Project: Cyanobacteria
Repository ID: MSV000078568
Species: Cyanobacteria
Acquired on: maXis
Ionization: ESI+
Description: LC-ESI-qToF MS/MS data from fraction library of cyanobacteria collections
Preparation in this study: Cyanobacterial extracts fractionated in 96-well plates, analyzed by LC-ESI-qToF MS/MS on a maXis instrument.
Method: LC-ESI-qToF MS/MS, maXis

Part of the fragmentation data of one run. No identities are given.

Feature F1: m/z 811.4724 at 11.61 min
'154.1683','5'
'158.9629','6'
'164.0766','6'
'226.9484','9'
'232.9131','5'
'329.0503','5'
'336.2656','5'
'341.2597','5'
'349.2340','6'
'355.2767','5'
'356.2865','5'
'365.1316','5'
'494.3097','5'
'530.4561','5'
'555.2123','11'
'558.5257','6'
'583.2550','7'
'584.2608','5'
'587.4646','14'
'587.5413','5'
'588.4580','5'
'589.4763','6'
'600.4965','6'
'725.5388','6'
'762.6990','6'
'790.6572','5'
'807.5692','15'
'808.5703','6'
'808.6562','13'
'808.6799','8'
'809.4484','18'
'809.5327','15'
'809.6346','8'
'809.6918','10'
'809.7547','8'
'811.4628','100'

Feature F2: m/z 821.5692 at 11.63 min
'157.1154','3'
'198.9766','4'
'226.9497','6'
'395.2595','2'
'453.4023','2'
'463.2320','3'
'491.2444','3'
'494.2116','2'
'494.5632','2'
'508.2384','2'
'509.2544','3'
'569.2390','3'
'570.2319','4'
'581.2552','2'
'583.2854','2'
'622.4085','2'
'681.4540','2'
'694.3318','2'
'716.0858','2'
'752.5616','2'
'753.5453','7'
'761.5358','2'
'789.5223','2'
'790.5269','5'
'803.5276','5'
'806.5329','9'
'807.5366','6'
'817.5518','3'
'817.6927','3'
'818.5086','3'
'818.5726','4'
'818.7007','6'
'819.5601','2'
'819.6547','6'
'819.6935','8'
'821.5569','100'

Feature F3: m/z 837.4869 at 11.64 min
'147.1161','12'
'161.1298','11'
'226.9514','46'
'236.1188','12'
'250.0094','11'
'251.1373','12'
'270.9846','11'
'290.1749','11'
'301.2138','16'
'323.0946','15'
'341.2592','11'
'357.2521','11'
'375.2487','15'
'413.2095','11'
'433.3710','11'
'447.3496','14'
'488.4077','18'
'566.8858','26'
'579.1685','12'
'579.2149','21'
'579.2446','17'
'580.2161','14'
'581.2347','21'
'583.2506','54'
'584.2524','41'
'595.4081','11'
'613.4736','25'
'614.4841','21'
'637.4290','20'
'669.5359','11'
'702.8574','23'
'834.5612','21'
'834.6859','12'
'835.4571','100'
'835.5676','41'
'835.6733','13'

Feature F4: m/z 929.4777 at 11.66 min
'226.9551','13'
'263.1592','11'
'313.2749','9'
'362.9223','11'
'385.2493','9'
'388.8516','9'
'418.2211','11'
'488.8612','9'
'519.2545','10'
'556.2017','10'
'561.2232','9'
'571.2303','9'
'583.2553','25'
'594.2430','10'
'617.2551','12'
'625.4410','9'
'629.2230','10'
'630.2535','11'
'652.3387','11'
'725.5731','16'
'725.6456','12'
'727.5930','11'
'789.4780','10'
'800.6571','9'
'811.5292','9'
'812.4423','9'
'861.4777','100'
'861.5856','10'
'862.4851','26'
'862.9972','12'
'863.4641','23'
'863.4852','16'
'863.7457','9'
'926.6906','14'
'927.7065','14'
'927.7543','15'

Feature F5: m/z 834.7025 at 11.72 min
'165.1310','18'
'166.0447','20'
'226.9500','33'
'268.0018','17'
'280.2663','18'
'291.2066','18'
'297.1909','20'
'328.0150','18'
'329.0295','24'
'376.2850','20'
'404.3169','18'
'418.3353','17'
'430.9135','41'
'474.3894','30'
'540.1555','17'
'550.3239','18'
'572.4610','27'
'581.2362','80'
'582.2357','20'
'583.2482','100'
'583.4603','17'
'584.2626','41'
'584.5072','18'
'613.4814','26'
'614.4821','18'
'627.5137','18'
'702.8636','18'
'703.4188','28'
'786.5118','17'
'817.1866','17'
'818.5339','17'
'830.6290','18'
'832.5574','21'
'832.6027','18'
'832.6484','24'
'834.6940','34'

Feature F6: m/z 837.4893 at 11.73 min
'226.9511','4'
'261.1393','3'
'270.9864','4'
'271.9867','3'
'290.0297','3'
'294.9391','3'
'299.1937','3'
'300.2058','4'
'302.2510','3'
'305.1666','6'
'311.2589','3'
'362.9247','3'
'363.9272','3'
'474.4028','3'
'488.4246','3'
'566.8834','4'
'569.2330','4'
'572.4663','8'
'581.2379','12'
'582.2480','6'
'583.2520','21'
'584.2568','7'
'585.2488','3'
'600.4952','4'
'613.4796','7'
'634.8874','3'
'637.4528','3'
'702.8502','4'
'770.5364','3'
'820.6965','3'
'834.5739','3'
'834.6910','6'
'835.4535','12'
'835.6560','5'
'835.7050','3'
'837.4777','100'

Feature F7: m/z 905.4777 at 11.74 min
'137.1358','10'
'148.9277','12'
'226.9505','21'
'291.1731','11'
'294.9485','12'
'303.1742','10'
'498.9050','24'
'537.2244','16'
'539.8327','12'
'541.2302','19'
'551.4086','11'
'555.2185','13'
'555.2490','14'
'562.3802','10'
'572.2394','18'
'581.2234','20'
'582.2241','14'
'583.2480','12'
'584.2652','16'
'587.2652','10'
'613.2399','23'
'625.2930','16'
'631.2524','26'
'632.2535','23'
'634.8762','16'
'652.4655','11'
'835.4515','12'
'837.4757','100'
'838.4820','42'
'839.4739','18'
'902.6467','12'
'902.7061','12'
'903.1404','12'
'903.4594','18'
'903.5718','28'
'903.6892','14'

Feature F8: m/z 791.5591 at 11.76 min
'226.9485','1'
'450.2356','1'
'549.2873','1'
'563.4689','1'
'567.2983','1'
'581.2989','1'
'725.5593','1'
'726.5572','1'
'747.5208','1'
'748.5269','1'
'764.5577','1'
'773.5413','1'
'774.5385','1'
'789.4852','3'
'789.6232','1'
'791.5486','100'

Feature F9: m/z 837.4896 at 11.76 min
'150.0546','3'
'175.9583','3'
'204.9821','4'
'226.9509','8'
'288.9951','6'
'296.2626','4'
'307.2740','4'
'329.0273','11'
'332.2573','3'
'345.1391','4'
'362.9259','7'
'376.2909','3'
'397.2456','4'
'430.9144','7'
'447.3636','3'
'482.3127','3'
'530.4913','3'
'566.8885','8'
'571.4653','4'
'572.4660','8'
'581.2383','11'
'582.2421','5'
'583.2521','28'
'584.2593','12'
'602.2822','3'
'613.4750','8'
'615.5055','4'
'634.8841','6'
'702.8631','6'
'770.8522','7'
'833.5789','5'
'834.6897','4'
'835.4624','11'
'835.5676','5'
'835.6859','8'
'837.4778','100'

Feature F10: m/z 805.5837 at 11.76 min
'127.0365','26'
'146.1196','18'
'201.0771','18'
'211.0561','18'
'257.1506','19'
'291.1734','27'
'296.1187','18'
'355.2922','18'
'362.9258','18'
'414.2634','19'
'432.9250','21'
'508.2938','19'
'521.2854','23'
'523.3262','100'
'523.5815','21'
'524.3273','95'
'575.4652','22'
'576.4433','19'
'582.3071','19'
'602.5362','21'
'636.5720','19'
'642.5084','18'
'665.4669','20'
'667.3768','20'
'667.5362','18'
'678.5809','18'
'680.5680','21'
'754.1340','20'
'761.5193','25'
'762.5636','19'
'800.7104','18'
'801.6655','22'
'802.6962','27'
'803.4308','30'
'803.5478','62'
'803.6675','24'

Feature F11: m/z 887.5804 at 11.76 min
'109.0995','9'
'295.1742','8'
'297.1848','8'
'330.3445','8'
'341.2603','7'
'459.2215','9'
'498.3136','21'
'515.2340','13'
'517.2625','9'
'531.2433','8'
'532.2460','13'
'548.2345','17'
'549.2404','16'
'550.2530','15'
'551.2550','15'
'560.4191','9'
'591.2611','21'
'592.2629','11'
'593.2760','18'
'594.2766','10'
'609.2701','100'
'610.2720','35'
'611.2758','20'
'706.8878','8'
'751.4461','8'
'753.5493','54'
'754.5511','16'
'783.6309','8'
'823.4635','10'
'829.6678','7'
'849.6220','8'
'883.6503','18'
'884.7358','8'
'885.4869','14'
'885.7083','19'
'887.5684','82'

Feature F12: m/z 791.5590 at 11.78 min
'264.2650','1'
'563.4676','1'
'567.3035','1'
'725.5568','1'
'747.5226','1'
'748.5039','1'
'748.5611','1'
'763.5484','1'
'789.4833','3'
'789.5253','2'
'789.6216','1'
'789.6333','1'
'791.5482','100'

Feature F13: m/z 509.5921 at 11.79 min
'158.9596','10'
'211.2032','10'
'256.2625','6'
'256.2955','10'
'270.3082','9'
'271.3096','8'
'289.7957','8'
'352.8910','10'
'376.0394','9'
'385.3085','9'
'413.2627','9'
'424.7923','9'
'453.7849','9'
'469.7876','7'
'471.1095','9'
'477.4636','8'
'481.6739','8'
'485.8282','8'
'492.5474','7'
'506.4824','13'
'506.6788','10'
'507.2211','9'
'507.3304','12'
'507.5280','6'
'507.5682','9'
'509.5846','100'

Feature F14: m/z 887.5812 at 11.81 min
'158.9633','11'
'341.1911','8'
'494.5544','9'
'497.3107','11'
'503.2447','10'
'515.2428','11'
'521.2404','10'
'531.2417','12'
'533.2533','9'
'535.2314','9'
'536.2424','10'
'548.2428','9'
'549.2471','41'
'550.2526','13'
'559.2383','22'
'566.2466','9'
'575.2670','12'
'576.2608','10'
'590.2523','10'
'591.2611','29'
'592.2589','17'
'593.2768','13'
'608.2630','12'
'609.2709','65'
'610.2707','45'
'611.2703','20'
'753.5516','39'
'754.5439','16'
'818.7000','9'
'823.4621','15'
'825.5319','9'
'883.6693','9'
'884.7501','16'
'885.4778','12'
'885.7385','16'
'887.5684','100'

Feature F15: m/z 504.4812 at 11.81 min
'230.1144','11'
'236.9026','12'
'265.1358','10'
'305.1766','10'
'367.1460','17'
'448.5041','12'
'470.8671','16'
'494.8316','11'
'501.3399','9'
'501.5218','10'
'502.3456','9'
'502.4635','100'

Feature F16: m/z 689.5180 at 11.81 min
'117.0881','7'
'148.9324','8'
'295.1530','7'
'307.1512','7'
'318.2904','8'
'348.2449','8'
'383.0534','7'
'410.4794','9'
'430.9137','8'
'435.2792','21'
'448.3102','7'
'504.4633','7'
'513.3171','8'
'556.4645','8'
'557.4703','7'
'557.5051','8'
'566.4791','8'
'571.4830','7'
'584.4490','7'
'602.4713','21'
'602.6569','7'
'603.4780','11'
'618.5637','7'
'621.4280','10'
'624.4116','7'
'645.4341','8'
'671.4988','12'
'685.5392','12'
'686.4299','13'
'686.4986','9'
'686.6208','8'
'687.0061','7'
'687.4406','9'
'687.5198','15'
'687.6639','7'
'689.5085','100'

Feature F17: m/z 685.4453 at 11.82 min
'131.0856','97'
'145.9574','43'
'222.1238','56'
'226.9477','43'
'239.0980','43'
'323.1628','49'
'355.1826','39'
'421.2593','42'
'431.3146','49'
'433.2885','55'
'435.2863','100'
'488.0502','40'
'511.5060','39'
'548.4628','45'
'584.4593','43'
'588.4743','57'
'602.4652','73'
'603.4731','67'
'616.5622','75'
'622.4384','39'
'655.4512','53'
'664.5914','52'
'666.6659','39'
'671.5036','36'
'681.4650','84'
'683.5404','64'
'683.6124','48'
'683.8779','76'

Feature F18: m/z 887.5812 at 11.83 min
'213.0731','8'
'226.9515','14'
'335.2238','9'
'388.8406','9'
'448.2356','8'
'452.2426','9'
'486.2057','8'
'487.2399','13'
'516.2484','22'
'531.2329','21'
'532.2410','10'
'535.2596','12'
'549.2485','26'
'550.2545','22'
'559.2353','11'
'560.2468','13'
'575.2651','25'
'578.2411','17'
'583.2585','11'
'591.2559','23'
'592.2601','15'
'593.2275','11'
'593.2634','18'
'608.2636','10'
'609.2709','76'
'610.2739','38'
'611.2530','18'
'753.5507','54'
'754.5500','14'
'755.5526','9'
'818.6902','14'
'872.5690','10'
'883.7262','8'
'885.6782','9'
'885.7936','9'
'887.5712','100'

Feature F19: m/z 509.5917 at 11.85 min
'238.9567','20'
'254.3144','18'
'255.2834','18'
'256.2956','18'
'284.3330','19'
'295.2046','18'
'301.2089','16'
'306.9039','17'
'308.8806','15'
'373.6620','16'
'407.2763','21'
'441.3133','16'
'467.5135','16'
'506.5036','13'
'506.5750','16'
'509.5845','100'

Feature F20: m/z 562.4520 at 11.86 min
'158.9671','59'
'222.1170','65'
'226.9464','38'
'242.2754','50'
'284.2892','49'
'294.9344','35'
'295.0609','34'
'301.1846','44'
'338.2477','37'
'344.2221','45'
'362.9232','56'
'429.1269','40'
'437.3458','40'
'506.4190','35'
'510.5704','37'
'529.8396','35'
'544.4990','34'
'559.3721','100'
'559.4620','65'
'559.5645','95'
'559.6174','52'
'560.3894','51'
'560.5159','34'
'560.5934','100'
'560.6537','37'

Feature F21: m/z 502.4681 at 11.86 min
'184.8864','8'
'214.2163','7'
'226.9534','8'
'228.9597','9'
'284.1013','9'
'362.9246','7'
'363.9194','14'
'388.8601','7'
'399.2865','8'
'500.3291','8'
'500.5098','5'
'502.4663','100'

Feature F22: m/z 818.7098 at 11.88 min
'151.1534','37'
'198.9712','36'
'216.9866','42'
'226.9485','34'
'264.2649','49'
'265.0225','36'
'274.1955','33'
'289.2368','42'
'313.2737','70'
'351.2508','100'
'355.2867','57'
'423.2225','36'
'497.3080','33'
'502.4137','48'
'550.8801','39'
'561.2616','36'
'564.2881','36'
'577.6134','35'
'581.3265','34'
'583.2943','44'
'589.4778','66'
'590.4793','100'
'747.5444','39'
'749.5864','38'
'753.5493','52'
'754.5517','42'
'758.9389','43'
'775.5381','35'
'806.5311','53'
'814.4566','48'
'815.4910','64'
'815.5988','35'
'815.6612','50'
'815.7184','38'
'816.4984','46'
'816.6860','50'

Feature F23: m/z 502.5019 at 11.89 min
'136.9772','56'
'137.1007','52'
'159.9699','58'
'184.8873','80'
'226.9493','62'
'228.9717','51'
'235.1292','54'
'278.1082','59'
'285.3170','58'
'333.2587','54'
'346.9118','53'
'404.9217','43'
'405.3343','44'
'438.2535','49'
'445.3653','47'
'486.3195','52'
'499.3135','54'
'499.3716','51'
'500.5139','100'

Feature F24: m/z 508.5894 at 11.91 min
'158.9622','57'
'208.8841','49'
'226.9594','29'
'230.2445','64'
'253.1065','53'
'270.3160','48'
'284.2893','46'
'287.0747','51'
'323.3599','48'
'364.8008','53'
'371.1883','34'
'395.0583','51'
'439.1792','49'
'464.5187','45'
'492.5457','45'
'505.4927','100'
'505.7922','80'
'506.4952','47'
'506.5575','54'

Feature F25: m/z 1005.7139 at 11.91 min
'146.1138','7'
'226.9502','11'
'275.2116','9'
'281.0668','8'
'289.2099','8'
'294.9378','10'
'307.2213','7'
'317.1660','8'
'365.2686','8'
'451.1808','8'
'504.4861','9'
'515.2177','8'
'523.6002','16'
'525.3276','8'
'536.3099','8'
'608.2796','8'
'649.2477','9'
'725.4550','17'
'727.4874','8'
'731.2819','8'
'731.7609','10'
'755.5091','10'
'756.5198','10'
'777.5074','8'
'826.3849','9'
'837.4763','22'
'869.5933','9'
'936.9067','8'
'937.5283','8'
'941.5852','8'
'1001.6937','10'
'1001.8395','8'
'1003.1250','8'
'1003.3519','8'
'1003.6876','21'
'1005.6990','100'

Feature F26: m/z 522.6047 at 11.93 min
'135.0021','1'
'137.1287','1'
'184.8908','1'
'215.1029','1'
'226.9466','1'
'270.2803','1'
'270.3188','2'
'271.3249','1'
'272.0150','1'
'320.8603','1'
'344.2629','1'
'351.1584','1'
'363.8246','1'
'390.9746','1'
'420.3778','1'
'427.7017','1'
'433.6619','1'
'472.8953','1'
'480.5084','2'
'481.5201','1'
'488.2002','1'
'492.5458','1'
'498.0117','1'
'507.5485','1'
'515.6516','1'
'516.6509','1'
'519.4369','1'
'519.5613','2'
'519.8543','1'
'520.4169','1'
'520.5774','2'
'522.5974','100'

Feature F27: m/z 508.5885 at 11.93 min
'213.1573','4'
'242.2910','4'
'243.2741','5'
'254.2887','5'
'256.2670','5'
'270.3184','5'
'285.2903','6'
'296.3307','6'
'369.2086','5'
'371.1654','5'
'464.2701','5'
'465.2397','5'
'465.9742','6'
'487.2639','5'
'490.1679','5'
'505.4826','4'
'506.5079','4'
'506.5446','7'
'506.5760','5'
'508.5811','100'

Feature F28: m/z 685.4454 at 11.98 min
'100.9903','1'
'125.1345','1'
'127.0772','2'
'158.9748','2'
'195.1410','2'
'226.9495','3'
'242.9204','1'
'319.2894','2'
'361.1495','1'
'376.2481','2'
'402.3031','1'
'410.2542','1'
'427.2533','1'
'435.2675','2'
'510.7913','1'
'528.2881','1'
'551.5162','2'
'593.6672','1'
'616.5635','3'
'617.5568','2'
'620.4276','2'
'621.4058','1'
'621.4832','1'
'642.5510','1'
'647.9607','1'
'651.4001','1'
'665.4803','2'
'671.6248','1'
'682.2819','1'
'682.4706','2'
'682.5759','1'
'683.3428','2'
'683.4807','1'
'683.5701','2'
'683.6082','2'
'685.4368','100'

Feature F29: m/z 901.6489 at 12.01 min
'226.9537','10'
'235.1277','16'
'362.9241','8'
'420.8146','6'
'421.2394','7'
'467.2726','7'
'548.2211','7'
'575.2598','10'
'576.2412','6'
'580.5163','6'
'581.2413','10'
'583.2573','10'
'607.2435','7'
'623.2688','7'
'625.2643','10'
'635.4419','7'
'641.2549','6'
'685.4276','16'
'716.5986','7'
'719.8523','7'
'725.6972','6'
'732.4590','8'
'769.4428','7'
'770.4341','7'
'770.8513','7'
'778.5847','8'
'780.5991','10'
'823.3613','10'
'837.4744','100'
'837.7929','7'
'838.4797','52'
'838.5893','11'
'839.4741','18'
'898.6602','15'
'899.6283','9'
'901.6371','20'

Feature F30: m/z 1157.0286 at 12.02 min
'226.9503','7'
'294.9414','4'
'362.9231','4'
'407.1800','4'
'409.2348','4'
'430.9107','2'
'473.3499','5'
'491.4159','3'
'493.0363','3'
'493.3678','4'
'494.5666','100'
'494.6505','5'
'494.8455','3'
'495.5690','38'
'496.5751','8'
'498.2605','3'
'498.8944','4'
'500.8940','3'
'606.7591','4'
'664.1920','4'
'685.4264','9'
'686.4235','2'
'697.3994','3'
'718.4112','3'
'732.4398','3'
'778.6014','4'
'782.4437','4'
'821.5291','3'
'837.4680','3'
'901.4167','3'
'1091.7676','3'
'1106.4183','4'
'1154.8436','5'
'1155.1750','3'
'1155.3307','4'
'1157.0219','12'

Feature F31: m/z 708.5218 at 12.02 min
'226.9525','10'
'399.1952','7'
'427.2573','9'
'432.3614','6'
'439.2036','18'
'440.2061','6'
'441.2046','5'
'494.5573','9'
'494.5732','9'
'495.2635','56'
'496.2696','23'
'497.2753','9'
'519.3235','6'
'551.3306','34'
'552.3291','21'
'553.3353','6'
'607.3928','6'
'608.3877','12'
'609.3998','7'
'629.5703','5'
'663.4528','100'
'663.5428','9'
'664.4526','54'
'664.5950','5'
'665.4585','11'
'672.4294','6'
'681.4708','5'
'704.4760','9'
'704.9885','5'
'705.1470','5'
'705.4575','14'
'705.5985','7'
'705.6484','5'
'706.4830','11'
'706.6263','6'
'706.7032','5'

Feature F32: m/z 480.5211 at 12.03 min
'193.0502','27'
'193.1940','43'
'226.2544','30'
'226.9525','32'
'228.2318','100'
'256.2733','25'
'256.3020','40'
'257.2760','33'
'273.1092','36'
'284.2860','27'
'296.3204','40'
'312.3251','28'
'403.9213','27'
'410.4839','26'
'422.4816','20'
'439.1418','45'
'440.1225','33'
'440.1517','29'
'441.2939','61'
'464.4930','30'
'477.3463','29'
'478.3575','26'

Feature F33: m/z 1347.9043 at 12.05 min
'376.2981','2'
'430.9141','3'
'498.8914','2'
'624.6210','2'
'663.4608','4'
'664.4573','3'
'682.4270','2'
'685.4357','100'
'685.5316','5'
'686.4377','60'
'687.4444','15'
'688.4414','5'
'703.4476','3'
'704.0902','3'
'726.4694','2'
'805.5349','3'
'942.5015','2'
'1060.7577','2'
'1347.8873','21'

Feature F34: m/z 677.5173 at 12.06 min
'124.9430','8'
'125.1320','9'
'128.0331','8'
'163.0406','8'
'178.0154','8'
'226.9584','7'
'327.0712','8'
'407.2131','9'
'417.2862','10'
'435.2817','30'
'436.2887','17'
'439.2046','30'
'495.2652','100'
'496.2680','14'
'551.3276','50'
'551.3948','10'
'552.3348','12'
'561.4505','8'
'574.4276','10'
'590.4844','20'
'591.4825','10'
'607.3850','12'
'607.4008','12'
'607.4183','16'
'611.4153','8'
'611.4547','8'
'633.5316','8'
'663.4491','63'
'663.6994','8'
'664.4561','35'
'674.4376','9'
'674.5829','12'
'675.4637','10'
'675.5157','27'
'675.5956','8'
'677.5072','96'

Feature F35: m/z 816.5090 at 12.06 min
'123.0702','15'
'146.1163','13'
'149.0272','21'
'151.1213','21'
'177.1719','14'
'212.9888','13'
'281.1369','15'
'314.1709','13'
'314.2851','15'
'336.2522','12'
'351.2555','18'
'452.2721','12'
'483.4928','13'
'498.9144','14'
'536.2914','14'
'555.2614','16'
'557.2189','20'
'570.2470','17'
'583.2575','15'
'585.2491','23'
'589.4801','100'
'590.4840','39'
'591.4763','18'
'621.2183','13'
'673.8441','12'
'685.4393','83'
'686.4343','25'
'775.2614','15'
'802.5505','12'
'807.5100','12'
'812.4691','45'
'812.6678','18'
'813.4611','55'
'814.4662','15'
'814.6643','16'
'816.5027','54'

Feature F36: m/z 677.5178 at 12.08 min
'128.0307','15'
'300.1973','8'
'309.2652','9'
'348.2490','15'
'349.1915','8'
'368.2069','8'
'374.3028','8'
'383.1377','10'
'399.3031','8'
'417.2704','11'
'419.2738','17'
'420.2147','9'
'435.2794','28'
'439.2028','25'
'440.1988','16'
'495.2652','62'
'496.2635','15'
'544.4648','10'
'551.3304','24'
'552.3481','14'
'574.4441','8'
'590.4688','10'
'590.5300','9'
'591.4789','8'
'607.4031','13'
'608.4428','14'
'633.4459','8'
'659.5067','13'
'660.4982','8'
'663.4529','100'
'664.4542','31'
'664.5503','8'
'665.4587','16'
'675.4608','16'
'675.5154','54'
'675.5770','17'

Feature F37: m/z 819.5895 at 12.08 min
'157.0921','9'
'160.1209','12'
'162.1091','9'
'162.1269','9'
'166.0941','11'
'198.9739','10'
'201.0202','13'
'216.9895','10'
'217.1215','11'
'245.1158','9'
'291.1999','10'
'351.2564','11'
'352.2666','12'
'430.9205','9'
'463.3008','10'
'514.2013','9'
'525.2451','11'
'590.4818','21'
'594.3236','9'
'596.3218','9'
'683.5075','14'
'685.4344','30'
'686.4373','30'
'749.5186','15'
'750.5485','11'
'762.5068','10'
'791.5443','10'
'803.5833','10'
'806.5209','14'
'815.4880','26'
'816.4935','27'
'816.6724','11'
'816.9764','9'
'817.5625','42'
'817.6883','14'
'819.5776','100'

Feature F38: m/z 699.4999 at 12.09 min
'147.0004','23'
'158.9394','28'
'158.9643','34'
'181.0473','23'
'226.9485','44'
'237.9361','24'
'286.2230','30'
'294.9376','21'
'345.2122','31'
'362.9290','36'
'369.2541','22'
'375.2599','35'
'378.4126','22'
'389.2328','23'
'398.2926','21'
'419.2745','33'
'427.2664','35'
'430.9145','100'
'432.2575','22'
'437.2956','25'
'441.2835','28'
'445.2857','21'
'495.2671','21'
'559.2823','23'
'564.4676','22'
'566.8943','30'
'618.5023','25'
'632.5495','24'
'635.4333','22'
'669.4775','98'
'695.6283','26'
'696.5470','41'
'696.6208','27'
'696.7941','27'
'697.4500','47'
'697.5624','34'

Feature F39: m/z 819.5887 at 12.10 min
'153.0900','8'
'157.0829','7'
'161.1042','15'
'179.1773','7'
'230.9905','7'
'263.1300','8'
'292.2704','10'
'298.1865','9'
'309.2858','10'
'333.2442','7'
'354.2862','9'
'355.2872','12'
'381.2554','9'
'467.2628','8'
'501.2225','9'
'577.3112','8'
'578.3254','9'
'589.4829','24'
'590.4830','23'
'591.4860','11'
'598.2911','9'
'685.4409','20'
'686.4371','16'
'749.5356','9'
'750.5449','9'
'755.5639','8'
'756.6256','8'
'777.5107','10'
'783.5778','7'
'807.5592','8'
'815.4942','30'
'816.4958','20'
'816.6823','10'
'817.5590','100'
'817.6907','11'
'817.7844','8'

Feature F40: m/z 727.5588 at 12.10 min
'685.4347','100'
'686.4374','51'
'687.4396','10'
